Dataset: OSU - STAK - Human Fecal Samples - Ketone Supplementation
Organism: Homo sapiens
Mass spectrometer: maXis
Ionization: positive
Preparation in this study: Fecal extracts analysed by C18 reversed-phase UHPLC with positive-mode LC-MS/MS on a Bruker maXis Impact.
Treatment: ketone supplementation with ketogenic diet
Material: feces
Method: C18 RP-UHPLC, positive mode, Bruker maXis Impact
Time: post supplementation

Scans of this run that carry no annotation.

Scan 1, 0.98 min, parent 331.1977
strong (>30%): 149.060
medium (5-30%): 86.096 105.034 150.061
weak (<5%): 159.094 185.167 186.123

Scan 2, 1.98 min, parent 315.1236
strong (>30%): 105.033 149.060
medium (5-30%): 86.096 150.063

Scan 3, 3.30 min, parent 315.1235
strong (>30%): 105.035 149.060
medium (5-30%): 120.081 132.084 145.098 150.063 159.090
weak (<5%): 84.081

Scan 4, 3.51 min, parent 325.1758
strong (>30%): 136.076 164.071
medium (5-30%): 126.092 137.079 165.075 182.081

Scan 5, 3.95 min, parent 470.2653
strong (>30%): 345.183 470.268
medium (5-30%): 83.086 110.073 156.078 166.086 180.104 285.161 344.173 346.132 346.185 468.311
weak (<5%): 126.094

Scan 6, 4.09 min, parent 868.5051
strong (>30%): 868.505
weak (<5%): 866.488

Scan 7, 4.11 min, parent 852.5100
strong (>30%): 852.511
weak (<5%): 850.495

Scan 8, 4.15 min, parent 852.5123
strong (>30%): 852.510
weak (<5%): 136.071 269.103 341.156 850.492

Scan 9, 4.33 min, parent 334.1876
strong (>30%): 149.060
medium (5-30%): 101.060 105.034 123.083 150.062 255.037 288.014
weak (<5%): 151.067 157.020 169.088 193.084

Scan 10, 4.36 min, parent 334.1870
strong (>30%): 149.060
medium (5-30%): 97.063 105.035 150.064 204.048
weak (<5%): 121.099 131.073 159.117 173.133

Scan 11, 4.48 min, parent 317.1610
strong (>30%): 105.035 149.061 194.118
medium (5-30%): 113.062 150.066 192.104 227.119 269.123 289.153
weak (<5%): 147.079

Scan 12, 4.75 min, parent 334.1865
strong (>30%): 149.060
medium (5-30%): 97.065 105.034 123.082 150.064
weak (<5%): 166.093 175.149
